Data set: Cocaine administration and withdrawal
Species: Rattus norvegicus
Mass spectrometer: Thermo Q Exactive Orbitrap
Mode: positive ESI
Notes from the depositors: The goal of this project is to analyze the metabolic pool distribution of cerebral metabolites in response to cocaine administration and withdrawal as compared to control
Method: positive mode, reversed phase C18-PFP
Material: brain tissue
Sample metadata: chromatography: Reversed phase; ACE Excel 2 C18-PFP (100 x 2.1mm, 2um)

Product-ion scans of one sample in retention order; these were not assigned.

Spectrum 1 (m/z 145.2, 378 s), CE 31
big peaks (above 30% of base peak):
85.1	127.0
mid-size peaks (5-30%):
99.1
small peaks (below 5%):
86.2	101.0	102.0

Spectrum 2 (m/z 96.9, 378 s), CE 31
big peaks (above 30% of base peak):
69.2	79.1
mid-size peaks (5-30%):
55.1	97.2
small peaks (below 5%):
57.3	70.1

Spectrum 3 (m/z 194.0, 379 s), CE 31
big peaks (above 30% of base peak):
149.1	162.0	165.0
mid-size peaks (5-30%):
121.1	135.1	147.0	148.1	150.0	151.1	152.1	161.1	163.1	166.1	175.0	176.2	177.3	179.2	183.1

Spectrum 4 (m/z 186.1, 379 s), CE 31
big peaks (above 30% of base peak):
110.1	153.9	167.1
mid-size peaks (5-30%):
111.2	126.1	139.2	140.2	143.1	155.0	157.0	168.1	169.0	170.1
small peaks (below 5%):
141.0	144.1	149.2	158.0	171.8

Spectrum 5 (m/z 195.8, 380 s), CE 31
big peaks (above 30% of base peak):
164.1

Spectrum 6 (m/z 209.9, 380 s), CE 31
big peaks (above 30% of base peak):
177.9
mid-size peaks (5-30%):
139.2	164.0	167.1	177.2	179.9	182.0	191.0	192.1
small peaks (below 5%):
163.1	166.1	179.1	181.0	195.8

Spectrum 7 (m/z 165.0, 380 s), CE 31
big peaks (above 30% of base peak):
132.0	133.0	133.9
mid-size peaks (5-30%):
118.0
small peaks (below 5%):
135.0	149.9

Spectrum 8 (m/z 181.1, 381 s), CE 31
big peaks (above 30% of base peak):
133.1	134.1	149.0
mid-size peaks (5-30%):
135.1	163.1
small peaks (below 5%):
105.0	152.1	162.1

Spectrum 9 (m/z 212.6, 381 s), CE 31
big peaks (above 30% of base peak):
180.0	181.0	195.1
mid-size peaks (5-30%):
150.1	166.0	167.1	168.1	169.0	170.1	177.3	182.9	184.2	194.2
small peaks (below 5%):
153.1	182.0	185.2	198.1	198.9

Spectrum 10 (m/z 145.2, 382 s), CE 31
big peaks (above 30% of base peak):
127.0
mid-size peaks (5-30%):
85.1	99.2
small peaks (below 5%):
86.2	98.4	101.1	102.0	103.2

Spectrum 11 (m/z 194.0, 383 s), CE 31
big peaks (above 30% of base peak):
149.0	162.0
mid-size peaks (5-30%):
147.0	148.1	150.1	151.0	164.9	166.0	175.1	176.1
small peaks (below 5%):
135.1	152.1	162.9	164.1	167.1	177.1	179.9

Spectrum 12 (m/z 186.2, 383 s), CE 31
big peaks (above 30% of base peak):
110.1	153.8	167.1	168.1	169.0
mid-size peaks (5-30%):
111.1	125.0	126.1	139.2	140.2	141.1	142.1	143.0	149.1	155.0	157.1	158.1	170.1

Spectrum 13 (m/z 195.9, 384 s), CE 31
big peaks (above 30% of base peak):
164.0

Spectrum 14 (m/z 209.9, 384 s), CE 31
big peaks (above 30% of base peak):
177.9
mid-size peaks (5-30%):
164.0	177.3
small peaks (below 5%):
139.1	163.1	167.1	180.0	181.9	191.1	192.1

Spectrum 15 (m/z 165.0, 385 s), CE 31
big peaks (above 30% of base peak):
132.0	133.0
mid-size peaks (5-30%):
118.0	134.0
small peaks (below 5%):
150.9

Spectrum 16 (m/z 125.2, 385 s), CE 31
big peaks (above 30% of base peak):
107.0
mid-size peaks (5-30%):
93.0	125.0
small peaks (below 5%):
81.2	97.2	108.1

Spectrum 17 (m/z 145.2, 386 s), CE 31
big peaks (above 30% of base peak):
127.1
mid-size peaks (5-30%):
85.1	99.1	101.0
small peaks (below 5%):
98.1	102.0	126.1

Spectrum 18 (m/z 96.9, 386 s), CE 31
big peaks (above 30% of base peak):
69.1	79.1
mid-size peaks (5-30%):
55.1
small peaks (below 5%):
67.1	97.1

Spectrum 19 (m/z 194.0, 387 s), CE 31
big peaks (above 30% of base peak):
149.0	161.9
mid-size peaks (5-30%):
146.9	148.1	161.1	165.1	175.0	176.1
small peaks (below 5%):
150.0	151.1	166.1	180.0

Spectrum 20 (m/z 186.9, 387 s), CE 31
big peaks (above 30% of base peak):
141.1	143.0	153.9	155.0	168.2	169.0	170.1
mid-size peaks (5-30%):
104.1	111.2	120.1	126.1	140.2	142.2	144.0	158.1	159.0	171.0	187.0

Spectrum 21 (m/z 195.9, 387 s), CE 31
big peaks (above 30% of base peak):
164.0

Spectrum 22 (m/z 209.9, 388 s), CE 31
big peaks (above 30% of base peak):
177.9
mid-size peaks (5-30%):
164.0
small peaks (below 5%):
139.1	163.0	167.1	179.8

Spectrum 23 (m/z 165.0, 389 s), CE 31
big peaks (above 30% of base peak):
133.0
mid-size peaks (5-30%):
118.0	132.0	134.0

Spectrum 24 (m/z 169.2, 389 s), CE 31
big peaks (above 30% of base peak):
136.9	141.1	151.1
mid-size peaks (5-30%):
107.1	109.2	123.1	125.1	136.2	150.3	152.1
small peaks (below 5%):
95.2	111.2	124.2	127.2	133.1	140.1	149.0	154.9

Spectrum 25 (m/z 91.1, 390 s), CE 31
big peaks (above 30% of base peak):
72.4	73.2
mid-size peaks (5-30%):
59.2	62.1	63.2	74.5	79.2	91.3

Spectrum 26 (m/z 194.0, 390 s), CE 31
big peaks (above 30% of base peak):
149.0	161.9
mid-size peaks (5-30%):
147.0	165.1	175.0	179.9
small peaks (below 5%):
148.2	150.1	164.3	166.1	176.1

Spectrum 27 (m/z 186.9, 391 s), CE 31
big peaks (above 30% of base peak):
153.9	155.1	168.1	169.0	170.0
mid-size peaks (5-30%):
77.1	95.1	104.1	111.1	120.0	126.2	140.2	141.0	143.0	151.1	158.0	159.1	186.9

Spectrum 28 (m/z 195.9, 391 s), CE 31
big peaks (above 30% of base peak):
164.0

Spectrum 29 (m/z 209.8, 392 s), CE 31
big peaks (above 30% of base peak):
177.9
mid-size peaks (5-30%):
164.0
small peaks (below 5%):
139.1	163.1	167.1	179.9

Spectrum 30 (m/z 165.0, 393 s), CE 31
big peaks (above 30% of base peak):
133.0
mid-size peaks (5-30%):
132.0	134.0
small peaks (below 5%):
118.1

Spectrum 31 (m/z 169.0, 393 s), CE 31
big peaks (above 30% of base peak):
137.0	141.1	151.1
mid-size peaks (5-30%):
107.1	109.1	123.1	136.1	140.1	149.1	150.1	152.1
small peaks (below 5%):
95.1	125.1	126.1	127.2	133.1	135.0

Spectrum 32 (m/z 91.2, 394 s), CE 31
big peaks (above 30% of base peak):
73.2
mid-size peaks (5-30%):
61.2	63.0	74.1	79.1	91.3
small peaks (below 5%):
59.1	72.2

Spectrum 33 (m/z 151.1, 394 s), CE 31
big peaks (above 30% of base peak):
107.1	123.1	132.1	133.0
mid-size peaks (5-30%):
93.2	109.1	122.1	131.2	134.1
small peaks (below 5%):
89.2	95.2	104.0	121.0	124.2	151.1

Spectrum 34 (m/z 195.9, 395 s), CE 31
big peaks (above 30% of base peak):
164.1

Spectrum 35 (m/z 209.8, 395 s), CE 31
big peaks (above 30% of base peak):
178.0
mid-size peaks (5-30%):
163.1	164.1
small peaks (below 5%):
139.1	167.2	191.0

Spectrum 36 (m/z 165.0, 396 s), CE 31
big peaks (above 30% of base peak):
133.0
mid-size peaks (5-30%):
118.0	132.0	134.0
small peaks (below 5%):
150.9

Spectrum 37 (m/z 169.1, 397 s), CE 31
big peaks (above 30% of base peak):
137.0	141.1	151.1
mid-size peaks (5-30%):
107.1	109.0	123.1	136.1	140.2	149.0	150.3	152.1
small peaks (below 5%):
111.1	122.2	125.1	126.1	127.2	133.1	155.0

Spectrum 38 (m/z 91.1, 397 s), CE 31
big peaks (above 30% of base peak):
72.0	73.1
mid-size peaks (5-30%):
59.3	61.4	63.0	79.1

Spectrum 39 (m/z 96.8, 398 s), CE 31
big peaks (above 30% of base peak):
79.1
mid-size peaks (5-30%):
69.2
small peaks (below 5%):
55.3	68.5	97.0

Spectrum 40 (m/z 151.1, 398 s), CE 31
big peaks (above 30% of base peak):
107.1	123.1	132.0	133.0
mid-size peaks (5-30%):
109.2	122.0
small peaks (below 5%):
89.2	93.2	121.0	134.0

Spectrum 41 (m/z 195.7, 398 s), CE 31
big peaks (above 30% of base peak):
163.9

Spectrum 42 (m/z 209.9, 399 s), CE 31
big peaks (above 30% of base peak):
177.9
mid-size peaks (5-30%):
164.0
small peaks (below 5%):
139.1	163.1	167.1	195.6

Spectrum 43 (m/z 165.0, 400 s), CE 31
big peaks (above 30% of base peak):
132.0	133.0
mid-size peaks (5-30%):
118.0	134.0
small peaks (below 5%):
147.0	150.0	150.9

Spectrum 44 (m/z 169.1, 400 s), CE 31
big peaks (above 30% of base peak):
137.1	141.0	151.1
mid-size peaks (5-30%):
107.1	123.1	149.0	150.3	152.1
small peaks (below 5%):
95.1	109.2	111.1	122.3	124.1	125.1	126.2	127.1	133.1	136.1

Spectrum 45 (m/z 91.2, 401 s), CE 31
big peaks (above 30% of base peak):
73.1
mid-size peaks (5-30%):
59.1	61.0	63.2	72.1
small peaks (below 5%):
62.3	74.1	78.1

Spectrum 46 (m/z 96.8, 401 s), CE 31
big peaks (above 30% of base peak):
79.0
mid-size peaks (5-30%):
55.2	69.2
small peaks (below 5%):
97.2

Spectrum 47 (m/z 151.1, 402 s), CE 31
big peaks (above 30% of base peak):
107.1	123.1	132.0	133.0
mid-size peaks (5-30%):
109.2	122.1
small peaks (below 5%):
89.1	93.1	121.1	131.3	134.1

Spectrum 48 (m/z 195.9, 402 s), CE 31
big peaks (above 30% of base peak):
164.0

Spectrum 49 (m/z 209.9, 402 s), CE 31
big peaks (above 30% of base peak):
177.9
mid-size peaks (5-30%):
164.1
small peaks (below 5%):
139.2	163.1	167.1

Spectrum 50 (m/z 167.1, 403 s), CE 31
big peaks (above 30% of base peak):
120.1	135.0	149.1
mid-size peaks (5-30%):
121.1	123.1	134.1	138.1	139.1	148.1	152.8
small peaks (below 5%):
107.1	124.2	125.2	131.9	133.0	136.0	137.1	150.1

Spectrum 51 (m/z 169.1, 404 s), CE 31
big peaks (above 30% of base peak):
141.1	151.1
mid-size peaks (5-30%):
107.2	109.1	123.1	137.0	140.1	150.2	152.2
small peaks (below 5%):
125.1	126.1	133.2	149.0

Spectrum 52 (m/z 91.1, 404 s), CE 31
big peaks (above 30% of base peak):
72.1	73.2
mid-size peaks (5-30%):
62.2	63.2	79.2
small peaks (below 5%):
59.2	74.0	91.0

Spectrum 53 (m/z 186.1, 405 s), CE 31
big peaks (above 30% of base peak):
110.1	167.1	168.3	169.1	170.0
mid-size peaks (5-30%):
77.1	95.0	104.1	111.2	120.0	123.2	139.1	140.2	141.1	142.9	151.1	153.1	157.1

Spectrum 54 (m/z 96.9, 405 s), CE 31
big peaks (above 30% of base peak):
79.0
mid-size peaks (5-30%):
69.1
small peaks (below 5%):
55.1	97.1

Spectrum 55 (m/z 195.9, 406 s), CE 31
big peaks (above 30% of base peak):
163.9
small peaks (below 5%):
178.1

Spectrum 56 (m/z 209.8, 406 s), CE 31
big peaks (above 30% of base peak):
177.9
mid-size peaks (5-30%):
164.1
small peaks (below 5%):
139.1	163.1	167.2	179.9

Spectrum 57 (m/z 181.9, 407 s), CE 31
big peaks (above 30% of base peak):
133.2	134.1	135.1	149.0
mid-size peaks (5-30%):
136.1	150.0	163.1	164.1
small peaks (below 5%):
140.2	153.1	154.1	162.0

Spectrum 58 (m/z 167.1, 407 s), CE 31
big peaks (above 30% of base peak):
120.1	121.1	134.9	149.0
mid-size peaks (5-30%):
105.2	107.2	123.1	125.2	138.0	139.1	140.1	148.2	150.1
small peaks (below 5%):
122.3	124.1	131.1	137.1	152.8

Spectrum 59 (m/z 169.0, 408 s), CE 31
big peaks (above 30% of base peak):
141.1	151.1
mid-size peaks (5-30%):
107.1	123.1	137.0	150.1	152.1
small peaks (below 5%):
95.1	109.1	111.2	125.1	140.1	149.0

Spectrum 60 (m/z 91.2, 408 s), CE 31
big peaks (above 30% of base peak):
73.1
mid-size peaks (5-30%):
59.3	72.1	74.0	91.0
small peaks (below 5%):
63.0	75.3
